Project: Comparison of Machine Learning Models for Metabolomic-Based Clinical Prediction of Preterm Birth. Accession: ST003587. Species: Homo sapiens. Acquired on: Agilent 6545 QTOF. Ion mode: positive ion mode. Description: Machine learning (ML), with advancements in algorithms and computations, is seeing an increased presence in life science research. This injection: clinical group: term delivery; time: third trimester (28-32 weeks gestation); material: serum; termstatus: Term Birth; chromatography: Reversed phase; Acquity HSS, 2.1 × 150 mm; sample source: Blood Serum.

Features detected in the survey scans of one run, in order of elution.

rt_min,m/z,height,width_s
3.90,138.091,1.3e3,4
3.90,250.084,8.4e2,6
3.91,256.153,4.4e2,4
3.91,194.079,4.4e2,10
3.91,302.085,4.3e2,4
3.91,256.061,4.9e2,2
3.92,233.126,2.0e3,5
3.92,240.159,1.1e3,3
3.92,208.095,2.0e3,3
3.92,330.178,1.8e3,3
3.92,258.206,1.1e3,3
3.92,437.224,7.8e2,4
3.92,197.128,7.4e2,3
3.92,199.058,5.1e2,3
3.92,252.084,4.7e2,3
3.93,88.039,1.1e3,3
3.93,352.222,4.9e2,4
3.93,125.107,2.0e3,3
3.93,521.295,1.4e3,7
3.93,280.123,7.3e2,9
3.93,179.127,6.7e2,4
3.93,301.126,5.8e2,16
3.94,214.007,2.4e3,4
3.94,478.251,2.0e3,7
3.94,147.042,1.1e3,3
3.94,490.251,7.3e2,11
3.94,125.060,2.6e3,3
3.94,289.125,2.1e3,4
3.94,194.117,1.7e3,5
3.94,245.127,1.3e3,2
3.94,445.230,1.2e3,5
3.94,338.193,1.0e3,3
3.94,146.056,5.3e2,9
3.95,178.084,1.5e3,4
3.95,488.272,6.7e2,3
3.96,344.227,3.1e3,3
3.96,122.059,2.9e3,3
3.96,256.116,1.1e3,4
3.96,182.115,1.0e3,3
3.96,327.200,9.0e2,3
3.96,125.541,5.7e2,6
3.96,121.538,4.8e2,4
3.96,247.049,4.7e2,5
3.96,255.170,1.7e3,3
3.96,176.068,1.1e3,4
3.96,207.073,6.8e2,3
3.96,263.075,6.5e2,4
3.96,303.132,5.8e2,7
3.97,202.050,1.3e3,5
3.97,170.081,1.2e3,4
3.97,124.076,6.9e2,4
3.97,413.215,5.1e2,4
3.97,345.177,1.6e3,4
3.97,128.951,9.5e2,193
3.97,185.079,9.1e2,5
3.98,269.185,5.6e2,3
3.98,331.135,5.2e2,3
3.98,632.363,4.7e2,3
3.98,499.251,1.8e3,4
3.98,183.100,9.3e2,6
3.98,214.180,5.7e2,3
3.98,409.203,5.3e2,8
3.99,144.081,2.5e3,3
3.99,183.063,1.3e3,3
3.99,548.292,9.6e2,5
3.99,123.092,5.9e2,24
3.99,530.298,4.9e2,16
3.99,543.278,3.1e3,6
3.99,764.430,1.8e3,5
3.99,686.372,7.2e2,8
3.99,361.173,4.5e2,2
4.00,388.219,3.3e3,3
4.00,137.534,1.4e3,3
4.00,501.267,1.2e3,19
4.00,154.050,1.1e3,3
4.00,88.509,7.3e2,6
4.00,427.230,6.8e2,5
4.00,299.139,6.6e2,2
4.00,176.033,5.5e2,2
4.00,642.347,4.5e2,7
4.01,175.034,2.8e3,6
4.01,151.073,2.2e3,4
4.01,163.044,7.1e2,4
4.01,603.334,7.0e2,16
4.01,631.330,6.3e2,11
4.01,335.157,6.0e2,3
4.01,279.039,5.6e2,3
4.01,207.064,5.4e2,8
4.01,387.207,4.8e2,13
4.01,146.540,4.7e2,3
4.01,138.066,4.4e2,3
4.01,728.382,1.8e3,5
4.01,305.147,1.4e3,3
4.01,612.335,1.2e3,15
4.01,557.293,1.2e3,15
4.01,570.324,5.8e2,7
4.01,285.155,4.7e2,4
4.02,839.450,1.3e3,7
4.02,245.159,1.0e3,4
4.02,113.096,7.1e2,4
4.02,402.199,6.2e2,6
4.02,246.139,5.9e2,6
4.02,301.151,7.7e2,3
4.02,601.319,7.6e2,6
4.02,192.100,7.2e2,14
4.02,471.256,6.0e2,18
4.02,297.128,4.5e2,6
4.03,386.204,2.6e3,12
4.03,390.248,1.8e3,3
4.03,307.162,8.4e2,4
4.03,444.245,7.6e2,17
4.03,729.385,7.2e2,5
4.03,658.367,6.9e2,11
4.03,473.271,5.8e2,4
4.03,558.296,4.6e2,4
4.03,95.086,4.4e2,9
4.03,667.377,1.5e3,8
4.03,255.119,8.8e2,12
4.03,317.154,4.7e2,7
4.03,204.100,4.5e2,3
4.04,176.105,4.7e2,3
4.04,504.266,4.5e2,15
4.04,196.058,2.0e3,3
4.04,218.040,4.6e2,2
4.05,180.100,1.8e3,7
4.05,167.067,1.5e3,3
4.05,253.163,6.0e2,3
4.05,128.070,5.5e2,10
4.05,270.190,5.4e2,4
4.05,212.097,4.4e2,9
4.06,525.284,8.0e2,8
4.06,519.316,6.2e2,19
4.06,442.230,5.0e2,13
4.06,202.085,4.8e2,2
4.06,190.084,7.1e2,4
4.06,152.107,6.4e2,4
4.06,294.167,5.3e2,4
4.07,213.073,9.7e2,3
4.07,616.369,1.9e3,12
4.07,463.290,1.3e3,8
4.07,224.164,5.6e2,4
4.07,499.288,4.7e2,3
4.08,524.283,2.7e3,8
4.08,100.076,1.8e3,9
4.08,284.185,1.1e3,4
4.08,293.185,1.0e3,3
4.08,260.185,8.2e2,3
4.08,169.084,7.5e2,8
4.08,184.169,5.2e2,3
4.09,617.371,6.6e2,14
4.09,331.135,6.2e2,4
4.09,165.048,5.8e2,4
4.09,243.120,2.4e3,4
4.09,115.040,1.0e3,6
4.09,753.449,1.0e3,2
4.09,191.128,6.0e2,5
4.09,414.199,5.6e2,11
4.09,303.140,5.2e2,8
4.09,202.596,4.5e2,3
4.10,225.073,1.2e3,5
4.10,259.115,2.1e3,4
4.10,275.080,1.7e3,5
4.10,300.149,6.8e2,6
4.10,442.240,4.7e2,7
4.11,441.246,2.1e3,6
4.11,308.688,9.8e2,11
4.11,327.662,5.6e2,9
4.11,127.039,5.1e2,3
4.11,336.666,4.7e2,12
4.11,254.174,4.7e2,8
4.11,572.341,4.6e2,12
4.12,402.199,4.8e2,8
4.12,255.084,1.8e3,3
4.12,289.125,1.3e3,3
4.12,335.658,7.7e2,6
4.12,659.361,6.3e2,3
4.12,138.054,5.1e2,4
4.13,632.363,1.2e3,5
4.13,289.152,1.0e3,18
4.13,316.686,8.4e2,4
4.13,472.241,7.8e2,6
4.13,215.090,5.6e2,6
4.14,211.144,1.5e3,4
4.14,116.107,9.7e2,3
4.14,398.204,8.6e2,10
4.14,295.078,4.7e2,5
4.14,613.337,4.5e2,15
4.14,202.084,2.2e3,3
4.14,277.175,1.3e3,4
4.14,264.124,1.0e3,4
4.14,188.067,5.5e2,3
4.15,193.084,3.2e3,4
4.15,163.073,2.4e3,3
4.15,186.068,1.4e3,3
4.15,371.226,8.8e2,4
4.15,126.091,7.9e2,3
4.15,254.138,5.5e2,4
4.15,205.091,5.5e2,4
4.16,241.104,2.7e3,4
4.16,201.110,1.5e3,4
4.16,271.115,1.1e3,6
4.16,141.091,7.7e2,4
4.16,797.440,5.3e2,22
4.16,251.124,4.9e2,5
4.17,263.138,8.9e2,3
4.17,245.186,2.3e3,3
4.17,221.128,1.5e3,3
4.17,345.196,9.8e2,6
4.17,322.211,7.3e2,7
4.17,189.049,6.6e2,4
4.18,671.380,8.9e2,18
4.18,202.596,7.8e2,3
4.18,253.154,5.9e2,4
4.18,765.417,1.9e3,19
4.18,200.164,1.0e3,3
4.18,172.550,9.3e2,3
4.18,305.148,7.8e2,3
4.18,152.036,7.7e2,4
4.18,309.082,6.9e2,4
4.19,213.073,2.2e3,3
4.19,509.272,1.2e3,10
4.19,224.029,8.7e2,3
4.19,263.052,5.8e2,4
4.19,91.054,5.4e2,3
4.19,670.377,3.0e3,16
4.19,180.065,2.1e3,4
4.19,333.149,1.5e3,4
4.19,202.047,1.2e3,3
4.19,742.398,5.1e2,23
4.20,160.133,1.8e3,4
4.20,275.139,8.7e2,3
4.20,197.115,8.4e2,5
4.20,345.179,1.3e3,3
4.20,778.445,9.0e2,12
4.20,654.373,8.3e2,14
4.20,114.128,5.8e2,4
4.20,89.008,4.4e2,56
4.21,132.102,5.3e2,16
4.21,231.098,5.0e2,4
4.21,301.152,4.3e2,4
4.22,193.143,2.7e3,6
4.22,291.168,1.7e3,6
4.22,364.222,1.3e3,14
4.22,117.091,5.9e2,5
4.22,227.150,4.8e2,3
4.22,728.439,4.6e2,12
4.22,278.099,1.3e3,6
4.22,582.325,4.4e2,22
4.23,385.243,1.1e3,3
4.23,301.095,6.1e2,4
4.23,213.012,5.2e2,4
4.23,148.562,1.0e3,3
4.23,714.402,7.1e2,18
4.23,364.723,6.5e2,11
4.23,91.504,6.1e2,135
4.23,345.082,5.6e2,6
4.24,235.094,1.6e3,4
4.24,362.241,1.6e3,3
4.24,123.081,1.5e3,4
4.24,610.319,1.0e3,5
4.24,538.300,6.7e2,14
4.24,497.272,2.2e3,22
4.24,513.303,1.1e3,3
4.24,752.433,7.3e2,15
4.24,659.360,6.8e2,6
4.25,723.403,8.9e2,18
4.25,294.085,7.5e2,5
4.25,287.146,6.5e2,4
4.25,603.790,5.5e2,4
4.25,383.198,4.4e2,12
4.25,635.351,1.8e3,8
4.25,727.436,1.0e3,13
4.25,116.550,7.3e2,5
4.25,392.201,6.2e2,13
4.25,380.253,4.6e2,3
4.26,229.104,2.2e3,9
4.26,136.562,8.4e2,5
4.26,207.063,8.3e2,6
4.26,950.518,8.1e2,17
4.26,361.152,9.7e2,5
4.26,510.758,5.6e2,2
4.27,705.393,2.2e3,14
4.27,372.220,9.7e2,9
4.27,249.123,4.5e2,3
4.28,303.156,1.2e3,4
4.28,555.313,8.7e2,20
4.28,668.364,8.4e2,25
4.28,162.127,7.9e2,4
4.28,889.513,5.8e2,12
4.28,175.073,5.7e2,7
4.28,258.169,4.6e2,5
4.28,179.154,8.6e2,3
4.28,233.126,5.1e2,2
4.28,630.383,4.4e2,16
4.29,208.095,1.7e3,3
4.29,169.086,5.3e2,10
4.29,186.149,3.2e3,3
4.29,314.217,2.7e3,3
4.29,177.052,8.1e2,4
4.29,391.192,6.5e2,13
4.29,299.138,5.2e2,2
4.30,191.068,1.7e3,6
4.30,297.189,1.1e3,3
4.30,266.175,6.4e2,4
4.30,175.034,2.3e3,7
4.30,227.089,1.9e3,4
4.30,245.135,1.1e3,4
4.30,273.130,7.5e2,3
4.30,300.140,4.7e2,3
4.31,574.358,8.6e2,5
4.31,513.267,6.4e2,11
4.31,372.721,5.5e2,10
4.31,194.115,1.4e3,3
4.31,571.309,4.6e2,27
4.31,724.405,4.5e2,22
4.32,737.419,3.2e3,21
4.32,363.198,3.2e3,4
4.32,552.314,1.8e3,6
4.32,397.243,1.4e3,3
4.32,782.448,9.5e2,20
4.32,254.175,9.3e2,4
4.32,170.096,6.6e2,5
4.32,441.738,6.2e2,12
4.32,415.253,5.8e2,3
4.32,853.466,5.2e2,21
4.33,456.248,1.5e3,3
4.33,923.526,1.5e3,12
4.33,275.137,1.1e3,4
4.34,196.050,1.7e3,4
4.34,400.220,1.5e3,19
4.34,125.071,1.4e3,3
4.34,447.734,6.0e2,11
4.34,138.091,5.0e2,3
4.34,251.125,2.0e3,3
4.34,165.102,1.6e3,3
4.34,176.065,1.2e3,4
4.34,224.126,7.1e2,6
4.34,712.387,6.1e2,16
4.34,198.047,5.1e2,3
4.35,386.204,1.4e3,4
4.35,881.498,4.7e2,17
4.35,349.217,4.7e2,20
4.35,257.136,6.2e2,3
4.35,450.743,5.6e2,13
4.35,682.377,4.8e2,25
4.35,733.329,4.8e2,4
4.35,343.216,4.4e2,3
4.36,420.258,1.0e3,11
4.36,214.105,7.8e2,3
4.36,431.248,4.4e2,12
4.36,583.310,8.2e2,8
4.36,863.500,7.8e2,13
4.36,242.112,5.7e2,3
4.37,139.075,2.8e3,6
4.37,114.092,1.5e3,3
4.37,247.141,1.3e3,3
4.38,781.445,2.9e3,14
4.38,620.340,1.1e3,16
4.38,438.741,6.2e2,10
4.38,862.496,3.3e3,11
4.38,303.141,2.4e3,7
4.38,834.472,7.3e2,15
4.38,243.120,5.7e2,14
4.38,838.503,5.5e2,13
4.39,248.126,1.6e3,3
4.39,166.122,1.5e3,3
4.39,419.757,1.5e3,13
4.39,876.487,1.5e3,18
4.39,816.461,1.5e3,14
4.39,825.470,6.5e2,20
4.39,333.151,6.2e2,4
4.39,506.779,5.2e2,11
4.39,823.456,5.0e2,17
4.39,197.098,5.0e2,4
4.39,303.166,9.6e2,12
4.39,721.388,9.3e2,5
4.39,430.747,7.9e2,12
4.39,528.289,5.4e2,16
4.40,764.437,2.9e3,17
4.40,451.214,2.8e3,3
4.40,975.580,7.0e2,6
4.40,161.058,6.7e2,4
4.40,770.430,5.3e2,14
4.40,446.726,5.7e2,9
4.40,441.246,5.0e2,3
4.41,235.070,1.2e3,3
4.41,146.060,9.2e2,3
4.41,427.754,8.6e2,10
4.41,377.177,7.5e2,5
4.41,330.226,5.5e2,7
4.42,506.277,1.0e3,13
4.42,284.147,4.4e2,5
4.43,109.101,8.2e2,4
4.43,486.783,7.4e2,12
4.43,380.253,6.2e2,4
4.43,252.066,4.7e2,3
4.43,123.080,4.4e2,6
4.43,225.073,1.1e3,6
4.43,169.120,1.1e3,3
4.43,192.099,9.9e2,4
